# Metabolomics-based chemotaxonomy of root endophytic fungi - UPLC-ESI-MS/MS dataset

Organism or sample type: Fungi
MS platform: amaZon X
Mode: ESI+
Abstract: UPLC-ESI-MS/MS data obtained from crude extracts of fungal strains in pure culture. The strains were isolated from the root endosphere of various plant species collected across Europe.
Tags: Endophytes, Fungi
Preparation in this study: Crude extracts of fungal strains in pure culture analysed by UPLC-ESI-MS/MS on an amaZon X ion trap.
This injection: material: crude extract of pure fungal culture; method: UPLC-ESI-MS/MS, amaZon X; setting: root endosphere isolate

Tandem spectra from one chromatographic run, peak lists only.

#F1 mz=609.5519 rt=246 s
'377.090': 0.31
'379.100': 0.42
'381.073': 0.45
'397.167': 0.36
'409.151': 0.38
'447.123': 0.30
'465.165': 0.63
'467.181': 0.97
'483.124': 0.33
'523.168': 0.38
'535.177': 0.30
'541.126': 0.26
'551.139': 0.72
'553.153': 0.77
'565.136': 0.33
'591.165': 1.00
'592.120': 0.41
'593.222': 0.32

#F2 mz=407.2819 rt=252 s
'131.105': 0.10
'149.087': 0.08
'151.053': 0.08
'152.129': 0.10
'161.068': 0.09
'177.057': 0.25
'180.105': 0.11
'194.090': 1.00
'195.060': 0.27
'211.059': 0.07
'213.025': 0.10
'237.070': 0.10
'241.035': 0.09
'251.032': 0.09
'371.135': 0.12
'388.128': 0.09
'389.170': 0.47
'390.089': 0.12

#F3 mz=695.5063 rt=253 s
'409.150': 0.37
'425.149': 0.28
'449.162': 0.33
'463.164': 0.57
'465.206': 0.26
'467.212': 0.62
'481.147': 0.63
'482.138': 0.29
'483.124': 0.41
'609.232': 0.38
'610.258': 0.30
'621.173': 0.39
'637.217': 1.00
'638.213': 0.36
'639.189': 0.97
'640.221': 0.34
'677.288': 0.38
'678.179': 0.22

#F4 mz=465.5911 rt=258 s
'197.079': 0.16
'219.082': 0.16
'237.024': 0.62
'253.067': 0.20
'255.083': 1.00
'271.106': 0.20
'323.104': 0.22
'333.114': 0.16
'351.098': 0.21
'379.113': 0.34
'381.126': 0.39
'391.098': 0.32
'407.129': 0.78
'408.108': 0.15
'409.120': 0.90
'410.147': 0.34
'421.104': 0.40
'447.117': 0.22

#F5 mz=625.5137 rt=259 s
'201.011': 0.14
'337.017': 0.04
'357.047': 0.06
'413.089': 1.00
'414.084': 0.17
'415.022': 0.04
'569.105': 0.05
'607.096': 0.05
'608.193': 0.04
'609.186': 0.05

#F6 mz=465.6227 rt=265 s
'197.058': 0.67
'213.013': 0.16
'237.067': 0.16
'251.064': 0.12
'255.065': 0.77
'256.172': 0.11
'351.051': 0.14
'363.008': 0.12
'365.086': 0.14
'381.169': 0.41
'391.091': 0.14
'395.103': 0.14
'407.159': 0.47
'408.118': 0.14
'409.139': 1.00
'410.085': 0.15
'421.077': 0.32
'447.155': 0.20

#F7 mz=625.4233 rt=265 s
'200.999': 0.15
'337.095': 0.06
'395.109': 0.04
'396.114': 0.03
'411.095': 0.05
'413.075': 1.00
'414.084': 0.13
'415.138': 0.04
'465.163': 0.08
'595.175': 0.03
'606.163': 0.05
'607.038': 0.06
'609.122': 0.03

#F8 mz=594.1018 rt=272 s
'351.145': 0.05
'361.040': 0.05
'363.055': 0.05
'378.089': 0.08
'379.148': 0.12
'392.195': 0.07
'449.157': 0.09
'450.230': 0.10
'524.212': 0.05
'534.117': 0.05
'535.165': 0.07
'536.125': 0.06
'560.083': 0.22
'574.101': 0.09
'575.193': 0.18
'576.146': 0.08
'577.227': 1.00
'578.247': 0.28

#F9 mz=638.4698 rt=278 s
'214.960': 0.03
'409.190': 0.07
'425.243': 0.05
'427.132': 0.11
'447.146': 0.04
'533.287': 0.04
'553.172': 0.04
'568.102': 0.03
'581.183': 0.04
'583.017': 0.03
'593.133': 0.04
'601.213': 0.06
'602.139': 0.05
'619.204': 0.13
'620.261': 0.08
'621.248': 1.00
'622.236': 0.25
'623.164': 0.05

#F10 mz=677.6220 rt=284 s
'391.090': 0.27
'407.142': 0.40
'409.187': 0.32
'449.184': 0.80
'450.122': 0.22
'463.141': 1.00
'464.220': 0.20
'465.182': 0.58
'563.144': 0.29
'575.205': 0.21
'591.184': 0.21
'603.210': 0.23
'607.199': 0.24
'619.211': 0.96
'621.178': 0.99
'622.236': 0.21
'633.219': 0.52
'659.237': 0.38

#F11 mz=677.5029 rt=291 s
'379.135': 0.20
'391.168': 0.30
'407.129': 0.27
'409.152': 0.40
'447.205': 0.26
'449.172': 0.68
'463.164': 0.62
'464.182': 0.16
'465.182': 0.31
'467.144': 0.28
'591.204': 0.21
'619.213': 0.81
'620.258': 0.16
'621.200': 1.00
'622.192': 0.24
'633.225': 0.60
'634.188': 0.20
'659.159': 0.25

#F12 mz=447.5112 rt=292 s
'179.007': 0.13
'219.083': 0.17
'233.011': 0.26
'235.056': 0.23
'251.006': 0.19
'305.052': 0.19
'333.120': 0.31
'335.058': 0.14
'345.121': 0.30
'361.173': 0.14
'363.242': 0.15
'373.137': 0.22
'377.103': 0.20
'389.128': 0.67
'391.155': 1.00
'392.154': 0.17
'403.152': 0.26
'404.112': 0.14

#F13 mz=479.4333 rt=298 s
'211.068': 0.38
'237.070': 0.24
'251.055': 0.27
'267.069': 0.17
'269.079': 0.48
'283.086': 0.17
'285.101': 0.18
'349.098': 0.41
'393.157': 0.58
'395.143': 0.41
'405.142': 0.33
'407.168': 0.18
'421.116': 0.62
'423.153': 1.00
'424.178': 0.23
'435.129': 0.25
'449.202': 0.16
'461.181': 0.18

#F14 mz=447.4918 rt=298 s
'179.050': 0.17
'191.050': 0.15
'195.021': 0.09
'233.065': 0.24
'235.054': 0.29
'237.084': 0.33
'253.067': 0.07
'333.110': 0.14
'345.059': 0.10
'361.186': 0.11
'363.104': 0.25
'375.181': 0.08
'377.116': 0.16
'389.078': 0.17
'391.142': 1.00
'392.120': 0.14
'403.124': 0.34
'404.150': 0.11

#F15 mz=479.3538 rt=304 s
'211.091': 0.52
'233.012': 0.27
'251.027': 0.36
'267.048': 0.46
'269.066': 1.00
'349.126': 0.35
'393.122': 0.74
'395.175': 0.63
'405.086': 0.43
'407.138': 0.25
'421.166': 0.61
'423.172': 0.95
'435.152': 0.36
'436.165': 0.24
'443.155': 0.33
'460.092': 0.27
'461.184': 0.53
'462.175': 0.53

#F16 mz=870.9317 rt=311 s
'413.167': 0.14
'445.121': 0.06
'447.175': 0.74
'465.213': 0.04
'599.982': 0.04
'633.305': 0.04
'638.150': 0.04
'657.048': 0.05
'657.264': 0.05
'677.243': 0.13
'722.352': 0.06
'723.334': 0.05
'804.293': 0.04
'850.450': 1.00
'851.490': 0.73
'852.464': 0.24
'853.428': 0.10
'868.466': 0.32

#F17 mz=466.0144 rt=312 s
'198.041': 0.35
'235.993': 0.30
'237.061': 0.56
'254.115': 0.60
'255.045': 0.32
'379.093': 0.40
'407.138': 0.91
'408.136': 0.30
'409.106': 0.49
'410.155': 0.37
'421.164': 0.48
'422.189': 0.45
'428.138': 0.31
'437.058': 0.32
'446.166': 0.52
'447.182': 0.80
'448.143': 1.00
'449.092': 0.70

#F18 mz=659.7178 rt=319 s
'389.119': 0.19
'391.147': 0.53
'403.159': 1.00
'404.097': 0.25
'431.192': 0.57
'445.137': 0.55
'447.162': 0.28
'449.176': 0.50
'463.137': 0.33
'545.152': 0.37
'589.172': 0.20
'601.192': 0.65
'602.122': 0.18
'603.185': 0.99
'605.165': 0.25
'615.176': 0.47
'616.128': 0.18
'641.197': 0.29

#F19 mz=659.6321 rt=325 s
'361.134': 0.17
'389.111': 0.19
'391.140': 0.93
'403.186': 0.32
'431.173': 0.36
'445.145': 0.30
'447.181': 0.40
'449.185': 0.36
'463.148': 0.22
'545.191': 0.20
'557.147': 0.19
'575.221': 0.22
'601.173': 0.55
'603.201': 1.00
'604.172': 0.31
'615.211': 0.35
'641.277': 0.24
'642.255': 0.20

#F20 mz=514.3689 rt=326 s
'302.057': 1.00
'303.036': 0.18
'304.026': 0.05
'321.127': 0.03
'370.059': 0.06
'370.342': 0.03
'396.032': 0.04
'439.171': 0.05
'455.133': 0.04
'463.003': 0.03
'477.160': 0.05
'479.122': 0.08
'495.136': 0.08
'496.111': 0.10
'496.966': 0.05
'497.181': 0.10
'498.047': 0.03
'504.148': 0.04

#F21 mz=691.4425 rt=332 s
'375.065': 0.19
'391.092': 0.25
'423.211': 0.46
'424.175': 0.20
'449.136': 0.26
'463.147': 0.46
'479.143': 0.40
'480.220': 0.22
'481.158': 0.61
'495.092': 0.23
'577.124': 0.38
'605.214': 0.41
'617.153': 0.29
'633.162': 0.45
'634.139': 0.24
'635.229': 1.00
'636.222': 0.22
'647.254': 0.31

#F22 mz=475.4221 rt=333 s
'167.188': 0.03
'195.130': 0.61
'196.085': 0.04
'223.105': 1.00
'224.045': 0.10
'225.109': 0.06
'251.081': 0.49
'252.075': 0.09
'430.091': 0.03
'431.143': 0.10
'439.142': 0.40
'440.082': 0.07
'440.243': 0.03
'441.140': 0.04
'449.261': 0.04
'457.142': 0.80
'458.137': 0.18
'459.231': 0.08

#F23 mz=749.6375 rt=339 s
'409.310': 0.03
'423.294': 0.06
'424.251': 0.07
'441.292': 0.34
'442.263': 0.07
'603.329': 1.00
'604.338': 0.33
'605.283': 0.09
'704.388': 0.12
'705.351': 0.05
'732.385': 0.03

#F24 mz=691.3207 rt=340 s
'347.030': 0.27
'415.189': 0.47
'423.116': 0.42
'449.173': 0.40
'463.165': 0.62
'478.044': 0.32
'479.134': 0.95
'495.184': 0.33
'591.176': 0.34
'617.173': 0.32
'633.232': 0.60
'634.125': 0.66
'635.214': 1.00
'636.290': 0.29
'646.027': 0.49
'671.144': 0.47
'673.188': 0.55
'674.183': 0.30

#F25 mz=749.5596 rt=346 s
'441.344': 0.30
'442.328': 0.11
'519.173': 0.10
'537.169': 0.22
'603.335': 1.00
'604.292': 0.44
'605.270': 0.15
'689.204': 0.12
'691.352': 0.15
'702.357': 0.16
'704.373': 0.11
'711.152': 0.14
'712.030': 0.16
'729.216': 0.32
'730.169': 0.12
'731.207': 0.26
'732.306': 0.19
'747.352': 0.13

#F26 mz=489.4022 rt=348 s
'181.060': 0.04
'209.164': 0.38
'210.198': 0.09
'237.101': 1.00
'238.163': 0.06
'259.004': 0.17
'265.026': 0.12
'265.213': 0.04
'401.236': 0.04
'425.043': 0.06
'452.194': 0.06
'453.134': 0.26
'454.073': 0.07
'455.103': 0.08
'470.076': 0.11
'471.121': 0.58
'472.149': 0.21
'473.178': 0.05

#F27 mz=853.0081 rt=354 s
'398.335': 0.21
'399.332': 0.09
'560.278': 0.03
'706.437': 1.00
'707.399': 0.53
'708.432': 0.11

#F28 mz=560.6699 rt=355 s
'253.217': 0.03
'366.280': 0.06
'367.313': 0.04
'380.252': 0.19
'398.324': 1.00
'399.213': 0.21
'399.382': 0.08
'400.282': 0.04

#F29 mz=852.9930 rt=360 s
'398.338': 0.17
'399.362': 0.06
'560.362': 0.03
'706.431': 1.00
'707.376': 0.45
'708.399': 0.10
'850.460': 0.07

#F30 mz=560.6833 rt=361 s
'366.265': 0.04
'367.306': 0.06
'380.306': 0.21
'381.332': 0.06
'398.322': 1.00
'399.285': 0.19
'400.270': 0.06
'513.100': 0.03

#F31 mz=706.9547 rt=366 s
'380.247': 0.05
'398.346': 0.43
'399.359': 0.11
'560.348': 1.00
'561.337': 0.39
'562.346': 0.08

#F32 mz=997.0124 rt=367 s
'706.391': 0.17
'707.450': 0.17
'734.412': 0.29
'735.427': 0.14
'748.470': 0.09
'764.450': 0.49
'765.413': 0.17
'834.519': 0.66
'835.467': 0.29
'836.453': 0.06
'850.487': 0.15
'851.570': 0.10
'852.469': 1.00
'853.471': 0.66
'854.487': 0.17
'978.517': 0.49
'979.530': 0.28
'980.518': 0.08

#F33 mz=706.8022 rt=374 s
'380.267': 0.05
'398.298': 0.34
'399.297': 0.08
'560.374': 1.00
'561.380': 0.35
'562.359': 0.06

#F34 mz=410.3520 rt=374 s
'152.128': 0.09
'180.071': 1.00
'181.069': 0.12
'374.169': 0.09
'392.133': 0.12

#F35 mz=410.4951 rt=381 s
'152.101': 0.07
'180.073': 1.00
'181.100': 0.10
'236.073': 0.05
'318.076': 0.08
'356.048': 0.05
'374.144': 0.10
'375.224': 0.04
'392.142': 0.19
'393.114': 0.05

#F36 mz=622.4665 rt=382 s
'180.093': 1.00
'181.081': 0.27
'318.163': 0.28
'356.143': 0.19
'374.155': 0.32
'375.143': 0.08
'389.155': 0.17
'392.172': 0.92
'393.174': 0.12
'410.180': 0.46
'411.105': 0.12
'560.100': 0.10
'568.212': 0.18
'586.120': 0.33
'587.144': 0.13
'603.243': 0.09
'604.141': 0.74
'605.211': 0.11

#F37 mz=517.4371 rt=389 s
'195.113': 0.71
'196.117': 0.05
'223.098': 1.00
'224.072': 0.12
'231.023': 0.08
'251.037': 0.41
'252.077': 0.09
'442.002': 0.04
'453.131': 0.06
'456.993': 0.04
'473.144': 0.06
'480.117': 0.06
'481.117': 0.07
'482.241': 0.04
'498.136': 0.08
'499.129': 0.48
'500.165': 0.12
'501.187': 0.07

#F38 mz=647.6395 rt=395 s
'500.337': 0.07
'501.305': 0.05
'557.273': 0.22
'558.260': 0.11
'575.304': 0.08
'585.255': 0.18
'586.342': 0.05
'601.321': 0.19
'602.342': 0.04
'603.252': 1.00
'604.308': 0.24
'611.289': 0.10
'612.267': 0.05
'619.359': 0.14
'621.285': 0.05
'629.272': 0.96
'630.259': 0.31
'631.253': 0.06

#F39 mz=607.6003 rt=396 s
'322.142': 0.04
'476.202': 0.14
'477.266': 0.05
'571.273': 0.04
'589.267': 1.00
'590.286': 0.27
'591.082': 0.03
'591.334': 0.04

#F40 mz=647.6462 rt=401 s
'500.344': 0.08
'557.301': 0.26
'558.244': 0.06
'575.281': 0.11
'583.354': 0.04
'585.292': 0.19
'586.283': 0.06
'601.318': 0.21
'602.363': 0.09
'603.296': 1.00
'604.281': 0.34
'605.308': 0.08
'611.275': 0.10
'619.320': 0.14
'620.348': 0.05
'629.271': 0.90
'630.259': 0.28
'631.269': 0.07

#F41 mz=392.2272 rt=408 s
'152.132': 0.11
'177.101': 0.06
'180.104': 1.00
'181.092': 0.09
'260.083': 0.04
'318.127': 0.05
'338.149': 0.06
'356.152': 0.35
'357.158': 0.07
'374.175': 0.35
'375.179': 0.06

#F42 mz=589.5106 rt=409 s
'181.134': 0.06
'182.199': 0.03
'209.071': 0.13
'268.130': 0.09
'294.215': 0.06
'322.130': 1.00
'323.132': 0.18
'381.206': 0.21
'382.212': 0.04
'392.781': 0.08
'393.182': 0.62
'394.164': 0.06
'476.230': 0.04

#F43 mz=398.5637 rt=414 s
'129.111': 0.16
'142.121': 0.37
'145.043': 0.36
'152.103': 0.38
'157.114': 1.00
'158.001': 0.25
'175.102': 0.33
'197.109': 0.25
'211.099': 0.79
'253.205': 0.31
'254.311': 0.16
'255.176': 0.32
'327.228': 0.76
'328.221': 0.35
'363.334': 0.21
'380.441': 0.67
'382.234': 0.35
'383.302': 0.90

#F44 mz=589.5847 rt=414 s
'181.153': 0.10
'209.113': 0.21
'210.056': 0.05
'268.115': 0.12
'294.132': 0.11
'321.695': 0.12
'322.108': 1.00
'323.082': 0.14
'381.215': 0.16
'382.193': 0.03
'393.180': 0.69
'394.223': 0.08
'476.177': 0.04

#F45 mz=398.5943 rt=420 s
'135.138': 0.30
'145.142': 0.55
'147.126': 0.33
'157.020': 0.38
'159.015': 0.34
'161.108': 0.30
'165.012': 0.36
'168.978': 0.26
'171.091': 0.43
'253.212': 0.67
'255.127': 0.31
'327.216': 0.39
'379.002': 0.48
'379.291': 0.35
'380.186': 1.00
'381.205': 0.30
'382.292': 0.43
'383.231': 0.45

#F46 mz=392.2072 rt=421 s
'147.110': 0.04
'152.156': 0.04
'180.097': 0.93
'181.058': 0.06
'210.051': 0.06
'228.090': 0.04
'296.115': 0.04
'318.122': 0.10
'320.157': 0.04
'321.152': 0.04
'322.135': 0.06
'338.117': 0.09
'350.059': 0.05
'356.141': 0.50
'357.120': 0.10
'373.235': 0.10
'374.150': 1.00
'375.143': 0.24

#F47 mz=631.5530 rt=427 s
'387.253': 0.05
'405.261': 0.07
'490.266': 0.35
'491.270': 0.13
'500.290': 0.22
'501.274': 0.08
'517.237': 0.05
'518.299': 0.09
'585.288': 0.38
'586.260': 0.08
'587.203': 0.07
'603.316': 1.00
'604.312': 0.35
'605.245': 0.07
'612.169': 0.06
'613.270': 0.82
'614.247': 0.35
'615.340': 0.08

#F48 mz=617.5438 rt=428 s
'405.285': 0.09
'415.247': 0.05
'461.253': 0.06
'476.272': 0.41
'477.316': 0.09
'486.240': 0.11
'500.290': 0.19
'504.226': 0.07
'571.323': 0.41
'572.271': 0.12
'575.320': 0.09
'589.288': 1.00
'590.257': 0.34
'591.242': 0.05
'599.296': 0.41
'600.308': 0.23
'601.078': 0.05
'601.280': 0.06

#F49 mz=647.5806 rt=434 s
'500.281': 0.08
'557.328': 0.23
'558.291': 0.05
'575.317': 0.11
'585.286': 0.16
'586.225': 0.08
'601.304': 0.16
'602.266': 0.05
'603.281': 1.00
'604.285': 0.30
'605.278': 0.07
'611.263': 0.10
'612.318': 0.06
'619.298': 0.20
'620.294': 0.05
'629.325': 0.79
'630.281': 0.29
'631.284': 0.26

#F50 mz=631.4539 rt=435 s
'377.220': 0.06
'387.108': 0.06
'415.181': 0.06
'490.277': 0.32
'491.320': 0.10
'500.284': 0.32
'501.289': 0.09
'517.314': 0.08
'518.268': 0.12
'532.299': 0.06
'585.341': 0.44
'586.325': 0.24
'603.307': 1.00
'604.290': 0.37
'605.332': 0.07
'612.179': 0.11
'613.282': 0.63
'614.240': 0.15

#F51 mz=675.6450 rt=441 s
'528.362': 0.07
'562.301': 0.05
'585.319': 0.24
'586.295': 0.07
'603.345': 0.09
'613.322': 0.18
'614.229': 0.04
'629.288': 0.17
'630.276': 0.06
'631.305': 1.00
'632.326': 0.31
'633.282': 0.06
'639.338': 0.11
'647.296': 0.13
'648.309': 0.05
'657.307': 0.83
'658.329': 0.26
'659.242': 0.04

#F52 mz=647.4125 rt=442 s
'504.267': 0.16
'557.302': 0.26
'575.375': 0.12
'585.310': 0.18
'599.330': 0.21
'600.369': 0.13
'601.304': 0.22
'603.299': 1.00
'604.259': 0.35
'617.349': 0.72
'618.352': 0.24
'619.360': 0.36
'627.301': 0.72
'628.301': 0.26
'629.275': 0.77
'630.283': 0.40
'631.311': 0.23
'645.315': 0.45

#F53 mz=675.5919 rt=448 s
'528.383': 0.06
'529.325': 0.04
'534.347': 0.05
'585.324': 0.24
'586.324': 0.09
'603.328': 0.08
'613.301': 0.20
'629.351': 0.20
'630.325': 0.07
'631.328': 1.00
'632.315': 0.36
'633.280': 0.07
'639.316': 0.11
'640.395': 0.05
'647.378': 0.23
'657.316': 0.76
'658.331': 0.23
'659.279': 0.08

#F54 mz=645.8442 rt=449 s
'500.348': 0.08
'504.247': 0.27
'504.411': 0.10
'505.343': 0.11
'514.273': 0.13
'528.319': 0.14
'532.261': 0.11
'599.328': 0.44
'600.351': 0.15
'601.270': 0.10
'603.239': 0.19
'604.264': 0.07
'617.320': 1.00
'618.305': 0.27
'619.372': 0.09
'627.286': 0.67
'628.268': 0.30
'629.290': 0.24

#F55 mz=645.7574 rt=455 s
'391.245': 0.05
'491.271': 0.07
'504.291': 0.35
'505.309': 0.11
'514.267': 0.16
'518.259': 0.05
'528.332': 0.17
'532.252': 0.07
'556.298': 0.06
'599.342': 0.44
'600.337': 0.14
'601.378': 0.09
'603.261': 0.07
'617.334': 1.00
'618.302': 0.36
'627.295': 0.43
'628.278': 0.13
'629.285': 0.06

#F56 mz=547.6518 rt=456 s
'292.920': 0.04
'299.982': 0.07
'342.019': 0.05
'359.991': 0.34
'360.967': 0.05
'362.009': 0.16
'402.021': 0.06
'404.044': 0.06
'420.026': 1.00
'421.035': 0.14
'422.015': 0.48
'487.013': 0.22
'489.041': 0.07
'528.224': 0.05
'528.996': 0.07
'530.214': 0.08
'531.182': 0.09
'532.923': 0.04

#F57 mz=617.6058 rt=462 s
'181.165': 0.08
'209.120': 0.20
'293.826': 0.03
'294.099': 0.04
'296.141': 0.07
'322.125': 0.84
'323.135': 0.17
'393.183': 0.31
'394.121': 0.03
'409.215': 0.09
'421.215': 1.00
'422.148': 0.15
'504.253': 0.04
'599.226': 0.05

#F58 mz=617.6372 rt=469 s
'181.108': 0.04
'209.089': 0.16
'294.164': 0.05
'321.684': 0.09
'322.166': 0.82
'323.061': 0.13
'389.097': 0.03
'393.252': 0.24
'394.085': 0.03
'405.251': 0.03
'409.271': 0.12
'421.212': 1.00
'422.210': 0.07
'534.193': 0.06
'599.053': 0.05
'600.196': 0.04
'601.269': 0.04

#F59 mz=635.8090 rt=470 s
'322.138': 0.04
'421.189': 0.10
'422.262': 0.03
'617.304': 1.00
'618.287': 0.36
'619.296': 0.23

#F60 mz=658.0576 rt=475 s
'403.087': 0.21
'421.073': 1.00
'422.038': 0.19
'423.048': 0.25
'427.157': 0.50
'443.066': 0.25
'445.132': 0.78
'446.091': 0.16
'447.129': 0.40
'518.301': 0.21
'613.325': 0.32
'621.246': 0.22
'629.141': 0.34
'631.293': 0.67
'632.297': 0.22
'639.141': 0.52
'640.103': 0.21
'641.220': 0.33

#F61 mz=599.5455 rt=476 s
'193.050': 0.18
'198.995': 0.20
'305.007': 0.14
'359.181': 0.15
'385.072': 0.11
'387.118': 0.32
'389.162': 0.16
'405.152': 0.47
'406.982': 0.11
'407.192': 0.15
'507.188': 0.28
'513.114': 0.18
'545.165': 0.26
'555.184': 0.15
'563.195': 0.37
'564.232': 0.12
'581.204': 1.00
'582.165': 0.18

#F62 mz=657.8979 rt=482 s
'421.076': 1.00
'422.066': 0.20
'423.081': 0.27
'427.150': 0.43
'428.108': 0.17
'429.134': 0.20
'443.060': 0.15
'445.107': 0.88
'446.166': 0.31
'447.116': 0.19
'518.351': 0.24
'613.330': 0.45
'621.225': 0.44
'629.167': 0.48
'631.310': 0.71
'639.208': 0.61
'640.118': 0.16
'641.252': 0.42

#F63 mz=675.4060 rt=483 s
'443.201': 0.08
'463.169': 0.12
'528.284': 0.11
'585.300': 0.23
'586.322': 0.06
'603.316': 0.08
'613.286': 0.13
'629.357': 0.20
'630.367': 0.08
'631.314': 1.00
'632.294': 0.37
'633.299': 0.09
'639.273': 0.12
'647.356': 0.17
'656.268': 0.06
'657.317': 0.77
'658.291': 0.35
'659.330': 0.15

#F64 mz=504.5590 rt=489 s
'285.218': 0.06
'468.215': 0.59
'469.219': 0.26
'485.184': 0.04
'486.206': 1.00
'486.769': 0.04
'487.187': 0.37
'488.261': 0.08

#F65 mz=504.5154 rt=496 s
'253.216': 0.04
'285.117': 0.04
'297.173': 0.10
'319.097': 0.05
'364.197': 0.04
'443.187': 0.05
'445.243': 0.05
'459.173': 0.05
'460.309': 0.06
'468.213': 0.46
'469.206': 0.24
'474.279': 0.05
'476.196': 0.05
'485.205': 0.13
'486.212': 1.00
'487.169': 0.50
'488.229': 0.20
'489.113': 0.07

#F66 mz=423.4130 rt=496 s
'163.147': 0.21
'187.085': 0.28
'195.121': 0.24
'199.178': 0.23
'200.116': 0.22
'263.038': 0.24
'295.078': 0.30
'323.086': 0.27
'335.148': 0.22
'351.042': 0.28
'352.115': 0.21
'369.137': 0.76
'386.678': 0.24
'387.085': 0.22
'389.135': 0.36
'404.078': 0.24
'405.168': 1.00
'407.226': 0.90

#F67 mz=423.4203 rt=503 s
'181.111': 0.07
'199.012': 0.17
'267.050': 0.08
'279.139': 0.08
'280.914': 0.07
'317.187': 0.18
'325.124': 0.07
'325.312': 0.08
'335.056': 0.07
'345.115': 0.09
'353.054': 0.08
'381.992': 0.07
'385.933': 0.09
'387.118': 0.19
'395.180': 0.11
'404.061': 0.20
'405.118': 1.00
'406.247': 0.19

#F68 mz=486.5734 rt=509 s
'425.237': 0.05
'443.166': 0.03
'458.208': 0.03
'468.200': 1.00
'469.197': 0.43
'470.196': 0.11

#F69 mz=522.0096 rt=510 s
'397.149': 0.05
'425.219': 0.04
'468.188': 0.08
'469.291': 0.05
'471.224': 0.04
'475.215': 0.04
'484.231': 0.05
'485.195': 0.04
'486.244': 0.20
'487.144': 0.12
'488.190': 0.21
'489.255': 0.05
'502.184': 0.10
'503.172': 0.06
'504.195': 1.00
'505.175': 0.36

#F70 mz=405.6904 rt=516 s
'139.099': 0.08
'175.165': 0.05
'198.975': 0.32
'200.985': 0.12
'210.987': 0.04
'212.993': 0.04
'226.994': 0.08
'236.993': 0.04
'238.992': 0.03
'265.043': 0.04
'267.021': 0.11
'292.999': 0.03
'359.117': 0.04
'363.100': 0.03
'377.132': 0.07
'387.100': 1.00
'388.090': 0.19
'389.118': 0.28

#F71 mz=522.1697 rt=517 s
'397.211': 0.10
'441.225': 0.06
'459.171': 0.16
'468.212': 0.10
'469.195': 0.07
'475.230': 0.10
'476.130': 0.07
'481.153': 0.07
'484.190': 0.15
'485.209': 0.13
'486.232': 0.23
'487.225': 0.13
'488.194': 0.31
'489.258': 0.08
'502.202': 0.36
'503.149': 0.22
'504.132': 1.00
'505.070': 0.28

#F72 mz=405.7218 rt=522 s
'139.041': 0.06
'198.972': 0.26
'201.025': 0.08
'213.012': 0.06
'226.998': 0.08
'236.979': 0.04
'239.012': 0.05
'267.062': 0.11
'293.003': 0.05
'359.052': 0.06
'361.112': 0.04
'363.103': 0.06
'377.105': 0.11
'387.100': 1.00
'388.128': 0.26
'389.086': 0.15

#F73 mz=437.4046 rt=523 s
'170.990': 0.08
'197.147': 0.11
'231.051': 0.13
'235.053': 0.06
'258.804': 0.07
'303.066': 1.00
'335.304': 0.06
'365.084': 0.06
'369.115': 0.07
'375.050': 0.12
'378.147': 0.08
'379.897': 0.11
'381.470': 0.08
'402.176': 0.11
'408.024': 0.08
'409.241': 0.08
'419.239': 0.33
'420.149': 0.12

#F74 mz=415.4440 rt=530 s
'117.108': 0.06
'119.074': 1.00
'120.056': 0.05
'133.090': 0.18
'151.041': 0.10
'226.960': 0.05
'231.022': 0.07
'245.218': 0.06
'247.040': 0.08
'251.176': 0.05
'271.214': 0.12
'277.047': 0.09
'279.043': 0.07
'280.036': 0.07
'295.020': 0.30
'396.074': 0.16
'397.145': 0.15
'399.338': 0.05
